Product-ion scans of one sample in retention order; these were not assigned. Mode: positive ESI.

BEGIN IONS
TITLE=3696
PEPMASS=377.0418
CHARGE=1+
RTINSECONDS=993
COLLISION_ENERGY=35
307.9824 30
308.9953 100
END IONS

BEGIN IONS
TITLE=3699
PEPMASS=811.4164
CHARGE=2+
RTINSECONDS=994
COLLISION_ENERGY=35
666.0063 10
680.1067 45
681.0206 12
722.6163 15
736.5842 100
737.4590 20
788.0967 19
1065.5155 8
1164.5635 15
1165.5612 10
END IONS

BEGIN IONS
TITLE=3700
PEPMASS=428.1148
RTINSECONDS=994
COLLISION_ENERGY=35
148.0462 13
209.0467 8
219.1046 18
249.0223 39
267.0424 14
299.0594 100
338.0304 18
348.1437 16
377.9600 16
396.1097 16
END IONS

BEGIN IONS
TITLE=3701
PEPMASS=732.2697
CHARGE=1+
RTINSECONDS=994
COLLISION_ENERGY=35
218.8880 14
343.2983 33
355.2730 47
372.2716 17
373.0254 100
568.3200 10
601.8290 11
648.5992 8
695.9778 8
714.3653 8
END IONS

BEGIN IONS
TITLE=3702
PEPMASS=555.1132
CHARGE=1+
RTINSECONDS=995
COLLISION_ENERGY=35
322.0728 6
332.0201 5
425.0435 100
426.0504 18
479.0283 13
480.0361 3
END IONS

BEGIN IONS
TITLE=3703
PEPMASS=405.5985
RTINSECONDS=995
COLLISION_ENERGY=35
274.1551 13
340.9691 6
347.1669 5
359.1067 12
363.9241 40
369.1164 8
372.9018 6
387.1338 100
387.9052 9
389.1740 5
END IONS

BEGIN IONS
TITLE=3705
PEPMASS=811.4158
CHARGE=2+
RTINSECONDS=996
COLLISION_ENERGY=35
680.0783 82
681.0282 16
722.5801 22
736.3172 100
737.0201 97
788.1190 33
793.2112 14
1164.5789 27
1165.5386 15
1221.5662 14
END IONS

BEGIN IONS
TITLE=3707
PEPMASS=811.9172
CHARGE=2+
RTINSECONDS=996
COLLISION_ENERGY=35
680.2897 53
681.0283 22
723.1147 10
736.7445 100
737.4838 59
788.3064 19
789.0666 12
793.7086 11
1164.7161 14
1165.6210 16
END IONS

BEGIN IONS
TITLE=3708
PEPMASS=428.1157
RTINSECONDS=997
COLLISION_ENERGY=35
148.1250 15
208.9827 11
219.0396 21
249.1062 43
267.0552 16
298.9515 100
338.0310 20
348.0924 20
378.1602 14
396.0087 14
END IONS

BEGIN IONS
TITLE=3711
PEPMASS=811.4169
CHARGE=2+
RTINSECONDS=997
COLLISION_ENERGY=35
666.0764 13
679.8640 31
680.5545 28
722.6047 14
736.6026 100
737.4688 18
788.1857 19
793.6188 8
1164.5266 17
1165.5442 10
END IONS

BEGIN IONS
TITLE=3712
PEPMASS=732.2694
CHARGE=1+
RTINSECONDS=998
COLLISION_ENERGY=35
249.0213 7
323.1152 7
325.1486 25
337.3217 14
343.1555 25
355.1201 64
373.0134 100
658.7311 9
665.8405 8
696.2739 16
END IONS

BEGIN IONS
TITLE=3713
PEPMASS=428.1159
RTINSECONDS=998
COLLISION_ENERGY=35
148.0670 11
209.0961 7
219.2025 20
249.0962 37
266.8832 13
298.9807 100
338.0114 18
348.1048 16
377.9928 19
396.0393 15
END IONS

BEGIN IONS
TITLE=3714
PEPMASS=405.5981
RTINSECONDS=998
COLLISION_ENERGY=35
361.9832 6
363.9206 50
368.9682 13
381.2609 16
381.9210 9
387.0898 100
388.0915 13
388.9225 8
389.8393 6
396.3027 9
END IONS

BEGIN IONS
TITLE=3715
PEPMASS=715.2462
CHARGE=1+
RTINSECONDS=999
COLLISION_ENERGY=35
366.9816 36
539.0690 30
558.1469 31
576.8022 54
634.5391 44
656.3892 45
668.7785 58
694.1961 100
696.7822 36
697.5014 64
END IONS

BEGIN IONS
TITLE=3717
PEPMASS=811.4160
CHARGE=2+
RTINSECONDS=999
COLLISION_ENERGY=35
666.1317 14
680.1183 47
723.1129 7
736.6201 100
737.5569 17
788.0972 15
793.2967 8
1164.5757 18
1165.5117 10
1221.5256 7
END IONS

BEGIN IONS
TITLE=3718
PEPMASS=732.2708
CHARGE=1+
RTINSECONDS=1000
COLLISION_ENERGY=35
343.0985 29
355.1346 56
372.2360 18
372.8948 100
533.5541 9
601.8118 10
666.6253 20
673.0317 11
696.9435 9
714.4328 9
END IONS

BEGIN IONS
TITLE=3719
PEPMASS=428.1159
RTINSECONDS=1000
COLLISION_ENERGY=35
148.0864 8
209.0664 7
219.1082 19
248.9888 32
266.9363 10
298.9932 100
337.9887 14
348.1971 11
377.9548 12
396.1337 11
END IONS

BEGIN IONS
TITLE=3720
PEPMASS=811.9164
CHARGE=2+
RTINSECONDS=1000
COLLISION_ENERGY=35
666.2078 13
680.2410 47
681.0042 19
722.8288 11
736.8120 100
737.4910 36
788.5471 22
1164.6707 9
1165.5618 16
1222.5465 8
END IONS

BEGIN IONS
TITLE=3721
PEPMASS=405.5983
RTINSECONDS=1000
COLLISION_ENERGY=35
343.1900 13
359.1732 10
362.1579 8
363.9406 64
381.2753 13
381.9433 11
382.8448 8
387.0336 100
388.0380 10
390.0533 10
END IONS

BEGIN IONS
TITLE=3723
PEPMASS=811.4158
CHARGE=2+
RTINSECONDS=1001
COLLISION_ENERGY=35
666.5489 18
680.0855 92
680.8946 13
722.6132 19
736.2873 97
737.0395 100
788.1346 31
793.5926 13
1164.5551 34
1165.5076 19
END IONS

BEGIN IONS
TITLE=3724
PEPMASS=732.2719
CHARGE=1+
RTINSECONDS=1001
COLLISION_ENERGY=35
219.1584 19
249.0339 10
277.0637 7
305.1240 7
307.0797 7
325.1496 16
343.0768 21
355.2090 70
372.9951 100
696.1083 24
END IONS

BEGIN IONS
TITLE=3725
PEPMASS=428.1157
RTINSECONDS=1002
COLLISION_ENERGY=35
219.0666 31
249.0390 22
267.0364 7
299.0274 100
338.0038 10
339.0237 6
348.0903 11
353.1181 7
377.9861 7
396.1302 7
END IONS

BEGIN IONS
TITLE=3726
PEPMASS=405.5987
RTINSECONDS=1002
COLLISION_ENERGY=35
274.0055 7
359.0410 25
361.1164 8
363.8766 77
368.0764 19
381.8008 11
387.0835 100
388.0486 9
389.1378 19
390.0721 25
END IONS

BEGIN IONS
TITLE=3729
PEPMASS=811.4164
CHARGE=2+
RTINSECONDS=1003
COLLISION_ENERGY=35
666.0490 21
680.0751 92
680.9898 15
722.7069 29
736.2874 100
737.0407 97
788.1434 38
793.0483 14
1164.5781 29
1165.5789 18
END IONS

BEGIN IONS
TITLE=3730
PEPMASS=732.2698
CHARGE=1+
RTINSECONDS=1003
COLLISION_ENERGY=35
248.8256 6
293.2465 7
307.2446 8
322.9435 21
325.1417 14
337.1337 10
343.1114 20
355.1492 64
372.9489 100
657.1782 7
END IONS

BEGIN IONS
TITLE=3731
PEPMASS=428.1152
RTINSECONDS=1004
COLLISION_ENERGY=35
148.1306 4
219.0791 34
249.0772 11
299.0096 100
338.0440 4
339.1612 6
348.1998 8
353.1159 7
378.0389 3
396.0435 4
END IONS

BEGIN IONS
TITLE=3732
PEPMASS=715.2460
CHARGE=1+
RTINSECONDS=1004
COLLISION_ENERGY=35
345.2947 24
407.2950 23
454.4268 29
534.3499 32
580.9261 24
626.8771 28
637.3976 22
684.1188 100
696.5160 26
697.4438 54
END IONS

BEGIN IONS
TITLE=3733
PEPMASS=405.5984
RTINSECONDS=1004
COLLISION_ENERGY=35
339.7346 8
359.0670 11
360.3575 7
363.9081 57
369.2483 8
381.2079 16
387.0667 100
389.3675 7
390.1658 7
391.0643 9
END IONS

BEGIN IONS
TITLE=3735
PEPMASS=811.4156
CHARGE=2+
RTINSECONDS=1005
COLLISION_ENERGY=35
665.8547 9
666.5385 7
679.7858 21
680.5581 32
722.7381 16
736.5501 100
737.4941 19
788.1708 21
1164.5464 15
1165.5723 12
END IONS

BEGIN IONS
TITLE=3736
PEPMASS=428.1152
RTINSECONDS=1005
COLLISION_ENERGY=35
219.1298 35
249.1103 7
299.0244 100
337.9695 2
339.0241 6
348.0648 8
353.1938 6
377.9932 3
396.1519 2
END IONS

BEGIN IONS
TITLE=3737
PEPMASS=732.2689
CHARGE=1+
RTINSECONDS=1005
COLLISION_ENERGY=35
323.0725 20
343.1114 38
355.1201 95
373.1002 100
637.2191 31
639.2288 39
658.6777 17
666.1176 17
686.6354 18
696.3813 35
END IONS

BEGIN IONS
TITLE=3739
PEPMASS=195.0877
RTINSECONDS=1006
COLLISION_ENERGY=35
138.0786 100
177.1167 12
END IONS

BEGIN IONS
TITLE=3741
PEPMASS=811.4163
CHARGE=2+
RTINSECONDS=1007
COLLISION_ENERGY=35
665.7891 12
679.8350 40
680.5558 48
722.6127 21
736.2851 100
737.0355 84
787.8679 16
788.6720 20
1164.5068 26
1165.5505 19
END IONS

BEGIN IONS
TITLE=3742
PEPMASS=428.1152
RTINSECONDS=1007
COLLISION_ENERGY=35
202.1524 3
219.0812 40
248.9756 6
298.9837 100
337.9477 2
339.1180 6
348.0586 9
353.0975 8
377.9289 3
396.1250 3
END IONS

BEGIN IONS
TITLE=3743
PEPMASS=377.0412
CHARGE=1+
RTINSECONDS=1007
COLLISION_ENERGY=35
307.9600 33
308.9807 100
END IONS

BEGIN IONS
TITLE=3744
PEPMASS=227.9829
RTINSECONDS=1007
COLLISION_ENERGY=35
165.0235 6
180.0946 5
182.0140 13
183.0175 6
187.0003 100
191.0704 5
200.0231 6
209.1993 16
210.1404 20
218.7911 5
END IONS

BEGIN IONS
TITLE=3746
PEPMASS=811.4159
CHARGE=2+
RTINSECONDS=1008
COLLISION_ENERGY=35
666.0117 16
679.8469 33
680.6022 33
722.5530 14
736.6085 100
737.5129 22
787.8292 12
788.6581 17
1164.4993 18
1165.5481 12
END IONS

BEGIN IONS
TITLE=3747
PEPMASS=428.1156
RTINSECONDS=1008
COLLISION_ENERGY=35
196.0268 2
202.0389 2
219.1225 38
249.0870 4
299.0167 100
339.1191 5
348.0776 9
353.0947 7
396.1689 3
END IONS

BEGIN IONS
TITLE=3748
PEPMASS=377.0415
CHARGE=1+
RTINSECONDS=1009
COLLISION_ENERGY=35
307.9970 29
308.9877 100
END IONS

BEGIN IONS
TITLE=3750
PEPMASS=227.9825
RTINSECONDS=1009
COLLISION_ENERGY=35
102.1166 8
181.9953 13
185.1567 8
186.9458 100
191.2382 8
199.9866 8
204.7907 7
207.1599 9
209.1221 12
210.1492 15
END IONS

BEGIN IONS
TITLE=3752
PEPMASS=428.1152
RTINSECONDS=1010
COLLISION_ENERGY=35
202.1414 2
219.1446 33
249.0676 5
299.0083 100
338.0786 2
339.1205 4
348.1103 8
353.1105 6
396.1104 3
END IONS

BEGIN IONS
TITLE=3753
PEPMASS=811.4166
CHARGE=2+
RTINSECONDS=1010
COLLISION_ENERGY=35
666.0385 12
680.0865 50
722.6509 11
736.6208 100
737.5974 14
787.8589 12
788.5967 13
1164.5804 15
1165.5225 8
1221.5564 7
END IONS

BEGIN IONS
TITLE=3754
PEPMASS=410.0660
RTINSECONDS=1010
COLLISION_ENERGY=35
159.0753 3
230.8655 13
248.0020 100
290.0883 4
341.9095 2
373.9874 3
392.0420 13
END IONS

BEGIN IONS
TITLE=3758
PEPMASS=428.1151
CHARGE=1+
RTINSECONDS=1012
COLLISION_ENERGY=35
219.0803 35
249.0344 4
298.9913 100
338.0943 2
339.1994 4
348.0840 8
353.0294 7
396.1311 2
END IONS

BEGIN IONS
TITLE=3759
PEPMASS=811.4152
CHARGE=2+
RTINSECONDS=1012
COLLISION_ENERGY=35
666.0818 21
680.0806 77
680.9962 15
736.3547 100
737.1028 94
787.8456 19
788.5517 18
1065.4224 16
1164.5520 28
1165.5842 16
END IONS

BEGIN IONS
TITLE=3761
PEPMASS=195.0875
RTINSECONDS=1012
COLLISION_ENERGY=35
133.0844 2
138.0593 100
177.1387 4
END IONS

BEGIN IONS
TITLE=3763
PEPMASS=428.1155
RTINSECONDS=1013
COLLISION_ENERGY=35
202.1711 3
219.0893 34
249.0532 4
299.0216 100
339.1250 2
348.0518 8
353.0752 8
END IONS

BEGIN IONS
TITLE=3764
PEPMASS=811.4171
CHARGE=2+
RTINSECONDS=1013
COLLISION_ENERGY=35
665.8283 8
679.8912 28
680.5764 24
722.6036 12
736.5865 100
737.4923 18
788.1503 18
1065.5635 7
1164.5308 15
1165.5057 11
END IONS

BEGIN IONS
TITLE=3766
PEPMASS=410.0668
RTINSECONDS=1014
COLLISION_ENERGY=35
159.0774 3
230.8991 13
248.0016 100
290.0167 2
374.0775 3
392.0708 11
END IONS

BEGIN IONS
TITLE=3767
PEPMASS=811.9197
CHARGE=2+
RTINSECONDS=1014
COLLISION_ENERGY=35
666.5502 12
679.8895 11
680.5735 35
722.8714 9
736.9503 100
737.9816 9
788.5296 19
793.6791 8
802.2459 8
1165.5758 17
END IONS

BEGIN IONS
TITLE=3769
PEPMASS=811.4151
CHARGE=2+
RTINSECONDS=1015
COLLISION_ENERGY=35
666.0999 12
680.1028 48
680.9205 8
723.0770 7
736.5983 100
737.5095 22
788.2215 19
1164.5493 17
1165.5106 9
1221.5693 7
END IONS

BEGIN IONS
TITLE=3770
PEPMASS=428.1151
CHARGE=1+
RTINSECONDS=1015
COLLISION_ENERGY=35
202.1183 2
219.1327 38
249.0995 5
298.9726 100
339.0279 4
348.1133 7
353.0827 7
409.9040 2
END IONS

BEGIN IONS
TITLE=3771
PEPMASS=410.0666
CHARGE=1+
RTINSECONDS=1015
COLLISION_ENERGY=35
158.9941 4
230.9512 12
248.0219 100
290.1013 2
374.0900 3
392.0454 10
END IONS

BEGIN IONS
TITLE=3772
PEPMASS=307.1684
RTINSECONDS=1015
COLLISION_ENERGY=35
215.1942 51
243.1917 100
243.9889 2
262.1645 10
265.8970 56
END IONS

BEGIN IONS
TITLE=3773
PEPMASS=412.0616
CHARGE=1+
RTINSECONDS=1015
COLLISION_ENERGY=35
161.0764 3
233.0193 11
248.0004 6
249.9830 100
291.9545 3
343.8738 3
376.0918 2
394.0413 11
END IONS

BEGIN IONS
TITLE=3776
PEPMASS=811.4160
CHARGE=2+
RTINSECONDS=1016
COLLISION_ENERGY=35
666.1110 15
680.1083 50
681.0026 10
736.5944 100
737.5154 22
788.1102 18
1065.4043 8
1164.5627 17
1165.5648 10
1221.5383 9
END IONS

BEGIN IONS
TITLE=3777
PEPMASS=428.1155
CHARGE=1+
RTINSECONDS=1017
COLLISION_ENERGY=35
195.9346 3
202.1276 3
219.1695 40
249.1084 5
299.0129 100
339.0605 4
348.0800 9
353.1194 7
END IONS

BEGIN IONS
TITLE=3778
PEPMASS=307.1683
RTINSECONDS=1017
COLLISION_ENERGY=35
215.1965 55
243.1911 100
261.0119 2
262.1774 10
265.9159 61
END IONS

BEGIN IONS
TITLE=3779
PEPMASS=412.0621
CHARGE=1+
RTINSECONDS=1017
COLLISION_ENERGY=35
232.8075 14
248.0172 5
249.9436 100
292.0005 3
343.9488 3
376.0388 2
393.4048 3
394.0588 10
END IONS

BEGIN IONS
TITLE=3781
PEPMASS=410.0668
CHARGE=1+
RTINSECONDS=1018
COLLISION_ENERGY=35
158.9990 4
230.9250 13
247.9906 100
290.0466 2
392.0821 9
END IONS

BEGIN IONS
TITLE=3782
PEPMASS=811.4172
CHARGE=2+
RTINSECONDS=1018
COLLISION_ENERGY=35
666.0891 13
679.8573 29
680.5302 27
736.6236 100
737.5685 15
787.9159 10
788.5297 10
793.1867 10
1164.5425 14
1165.5530 12
END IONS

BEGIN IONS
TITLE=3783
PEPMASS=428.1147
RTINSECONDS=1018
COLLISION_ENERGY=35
219.0922 36
249.0072 3
298.9933 100
339.1516 3
348.1574 9
353.0366 7
END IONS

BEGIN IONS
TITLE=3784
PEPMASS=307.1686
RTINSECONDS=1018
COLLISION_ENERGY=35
215.2544 65
243.1522 100
262.1689 11
265.9204 55
283.7675 2
288.9980 2
END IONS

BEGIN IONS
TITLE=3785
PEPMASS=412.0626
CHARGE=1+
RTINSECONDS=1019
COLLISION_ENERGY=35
161.1390 2
232.9983 11
248.0571 5
249.9955 100
292.0013 3
344.0127 2
394.1109 9
END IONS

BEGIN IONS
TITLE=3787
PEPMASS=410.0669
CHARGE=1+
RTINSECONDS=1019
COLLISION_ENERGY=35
159.0071 2
230.9187 14
247.9918 100
289.9175 3
374.0559 2
392.0496 10
END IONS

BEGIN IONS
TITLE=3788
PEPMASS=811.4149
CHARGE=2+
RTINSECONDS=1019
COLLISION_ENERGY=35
679.8812 34
680.5808 26
722.6541 14
736.6025 100
737.5818 18
788.1307 17
793.1430 7
801.7129 7
1164.5549 14
1165.5935 10
END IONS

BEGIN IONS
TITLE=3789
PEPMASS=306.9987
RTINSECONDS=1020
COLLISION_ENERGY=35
215.1518 58
243.1574 100
262.1284 12
265.8964 98
END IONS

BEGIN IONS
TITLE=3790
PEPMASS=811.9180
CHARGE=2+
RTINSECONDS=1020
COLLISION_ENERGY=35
666.3234 10
679.9092 10
680.5334 53
722.7884 11
736.7559 100
737.5226 41
788.3127 15
793.6300 13
1165.5396 17
1222.5608 9
END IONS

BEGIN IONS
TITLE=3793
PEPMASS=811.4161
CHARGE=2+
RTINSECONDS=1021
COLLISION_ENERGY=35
665.8948 8
666.5620 8
680.1198 51
722.6906 13
736.5900 100
737.5538 19
788.0770 20
793.2512 9
1164.5159 16
1165.5906 9
END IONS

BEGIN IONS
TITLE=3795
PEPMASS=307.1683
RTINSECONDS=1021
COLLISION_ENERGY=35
215.1549 43
243.1381 68
261.0278 2
262.1529 7
265.8804 100
END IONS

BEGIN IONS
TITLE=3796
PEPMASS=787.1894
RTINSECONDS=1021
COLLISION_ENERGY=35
287.1110 30
463.1356 100
523.2423 4
624.9304 27
END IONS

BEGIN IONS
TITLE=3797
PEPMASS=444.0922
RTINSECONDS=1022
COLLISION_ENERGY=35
219.2364 20
231.0447 2
251.1137 7
314.9702 22
348.1542 77
380.1348 100
397.9941 3
402.1821 3
425.1089 2
426.0901 4
END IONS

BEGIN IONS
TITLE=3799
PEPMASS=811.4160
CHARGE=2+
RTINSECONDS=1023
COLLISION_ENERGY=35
666.0045 21
680.1046 83
681.0471 12
722.5977 16
736.3582 100
737.0739 86
788.1274 32
1065.4515 14
1164.5518 28
1165.5500 17
END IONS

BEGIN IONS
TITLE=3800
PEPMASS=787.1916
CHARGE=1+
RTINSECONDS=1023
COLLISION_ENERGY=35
287.0736 25
463.0826 100
624.3051 4
625.0549 21
END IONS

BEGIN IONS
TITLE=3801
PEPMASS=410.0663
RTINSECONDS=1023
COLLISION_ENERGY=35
231.0230 15
248.0628 100
262.9957 3
275.2095 3
290.0240 6
341.9332 14
373.9624 10
380.1383 3
391.9084 35
394.9927 7
END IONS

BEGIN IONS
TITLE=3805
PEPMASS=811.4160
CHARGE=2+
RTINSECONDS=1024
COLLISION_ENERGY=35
666.0574 13
679.8113 22
680.5367 30
722.6619 10
736.5728 100
737.4830 19
787.8373 10
788.6194 12
1164.5607 15
1165.5684 9
END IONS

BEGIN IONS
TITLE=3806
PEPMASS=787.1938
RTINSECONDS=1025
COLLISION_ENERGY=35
287.1735 26
463.0400 100
548.8340 3
559.0602 3
610.8545 3
624.5488 4
625.1550 28
680.5102 3
700.7045 3
751.2523 6
END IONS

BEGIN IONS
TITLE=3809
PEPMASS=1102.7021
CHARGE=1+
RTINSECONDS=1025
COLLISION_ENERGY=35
339.2183 10
485.4037 18
486.3979 16
647.2792 22
648.2670 32
665.2554 89
666.2997 100
892.4235 17
1044.5439 34
1084.5239 39
END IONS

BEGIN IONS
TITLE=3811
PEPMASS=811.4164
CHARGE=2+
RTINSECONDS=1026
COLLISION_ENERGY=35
666.0843 11
679.8469 29
680.5462 26
722.6144 14
736.6010 100
737.5914 16
787.8907 10
788.5861 12
793.2175 9
1164.5217 16
END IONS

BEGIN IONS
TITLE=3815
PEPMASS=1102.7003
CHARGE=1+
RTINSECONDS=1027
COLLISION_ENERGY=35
485.3269 19
486.4518 13
647.3006 18
648.3298 23
665.2964 86
666.3900 100
893.3075 15
1044.6283 31
1083.9409 13
1084.6597 38
END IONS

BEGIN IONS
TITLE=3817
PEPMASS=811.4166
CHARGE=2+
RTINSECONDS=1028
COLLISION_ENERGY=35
666.5615 8
680.0950 53
681.0168 10
722.5961 14
736.5875 100
737.4918 18
788.1044 16
793.5872 7
1164.5200 18
1165.5123 10
END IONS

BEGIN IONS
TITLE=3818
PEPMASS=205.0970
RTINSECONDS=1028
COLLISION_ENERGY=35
188.0698 100
END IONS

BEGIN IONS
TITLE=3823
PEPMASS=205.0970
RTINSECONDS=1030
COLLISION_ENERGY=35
188.1126 100
END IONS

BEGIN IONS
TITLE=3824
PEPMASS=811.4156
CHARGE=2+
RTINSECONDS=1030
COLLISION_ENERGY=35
666.0754 10
680.1351 49
681.0726 8
722.6125 13
736.5316 100
737.5822 19
788.1591 15
1164.5830 15
1165.5627 9
1221.5814 7
END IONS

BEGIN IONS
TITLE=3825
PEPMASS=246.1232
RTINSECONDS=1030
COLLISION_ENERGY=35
200.0759 5
201.9624 6
203.0079 6
204.9858 100
206.9230 7
218.0907 4
222.9586 24
228.1642 5
231.0007 4
236.7481 4
END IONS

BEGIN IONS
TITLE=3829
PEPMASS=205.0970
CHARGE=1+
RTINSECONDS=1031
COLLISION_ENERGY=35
188.0417 100
END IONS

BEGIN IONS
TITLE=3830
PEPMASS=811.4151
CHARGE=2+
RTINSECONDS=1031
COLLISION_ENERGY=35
666.5455 8
680.1042 52
681.0737 9
722.4741 8
736.6126 100
737.5422 16
787.8099 9
788.6164 11
1164.5142 17
1165.5651 10
END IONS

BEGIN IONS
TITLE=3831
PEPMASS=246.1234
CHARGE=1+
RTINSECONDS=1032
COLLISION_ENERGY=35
200.0017 7
201.9955 4
202.9373 9
204.0774 21
204.9392 100
206.9458 7
216.7880 4
218.0017 9
222.9417 28
227.8611 6
END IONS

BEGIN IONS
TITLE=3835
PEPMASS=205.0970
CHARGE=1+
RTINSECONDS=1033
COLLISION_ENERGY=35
188.0691 100
END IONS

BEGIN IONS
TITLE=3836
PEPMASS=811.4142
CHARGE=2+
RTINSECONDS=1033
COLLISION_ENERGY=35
666.0562 12
680.0862 44
681.0461 10
723.0861 7
736.5961 100
737.5194 15
788.1609 19
1065.5140 7
1164.5126 14
1165.6458 8
END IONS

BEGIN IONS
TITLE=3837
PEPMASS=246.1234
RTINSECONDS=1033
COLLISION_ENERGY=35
202.1083 4
202.9434 10
204.0174 16
205.0006 100
207.0056 9
209.0663 5
218.0358 11
222.8536 21
225.0366 4
228.0674 8
END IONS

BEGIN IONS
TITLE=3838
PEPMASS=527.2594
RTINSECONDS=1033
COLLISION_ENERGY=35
188.0932 48
205.0861 75
347.2083 23
436.8120 38
446.2075 35
472.0099 28
508.4315 58
509.1019 100
510.0943 32
511.8747 45
END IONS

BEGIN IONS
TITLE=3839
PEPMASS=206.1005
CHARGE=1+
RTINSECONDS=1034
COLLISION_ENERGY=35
188.2979 9
189.0443 100
END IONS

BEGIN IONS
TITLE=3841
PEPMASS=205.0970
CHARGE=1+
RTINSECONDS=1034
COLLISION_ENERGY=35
188.0700 100
END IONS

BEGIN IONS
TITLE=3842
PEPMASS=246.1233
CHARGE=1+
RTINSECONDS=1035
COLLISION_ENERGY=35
190.0403 3
200.0920 4
201.9995 4
202.9126 11
204.0044 16
204.9743 100
207.0222 8
218.0269 6
223.0278 19
228.0088 5
END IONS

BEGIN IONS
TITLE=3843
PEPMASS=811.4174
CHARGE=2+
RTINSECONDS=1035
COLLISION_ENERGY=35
666.0485 10
679.8141 24
680.5607 32
722.6747 12
736.5796 100
737.4872 21
787.8304 10
788.4721 11
1164.4966 17
1165.5105 9
END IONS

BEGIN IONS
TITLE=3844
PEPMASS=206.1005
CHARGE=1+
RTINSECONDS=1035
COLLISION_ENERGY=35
189.0595 100
END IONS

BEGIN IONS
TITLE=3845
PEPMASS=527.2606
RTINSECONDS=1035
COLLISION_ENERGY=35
188.2177 55
205.0502 100
365.1240 12
466.9984 15
471.5644 27
480.8772 18
508.4855 26
509.1500 84
509.8286 19
516.5820 20
END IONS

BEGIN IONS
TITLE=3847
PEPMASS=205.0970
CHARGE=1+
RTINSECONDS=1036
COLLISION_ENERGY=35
188.0833 100
END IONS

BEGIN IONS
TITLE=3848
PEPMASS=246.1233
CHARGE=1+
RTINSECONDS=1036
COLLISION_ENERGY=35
182.0848 3
202.9230 8
204.0544 23
205.0063 100
206.9950 10
217.9152 7
218.8103 3
222.9270 23
227.9961 8
237.2562 6
END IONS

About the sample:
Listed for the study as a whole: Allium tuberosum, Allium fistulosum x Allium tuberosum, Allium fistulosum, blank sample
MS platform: LTQ-FT (Thermo Fisher Scientific)
This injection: cultivar: Nissatonegi; organism: Allium fistulosum; tissue: leaf
Data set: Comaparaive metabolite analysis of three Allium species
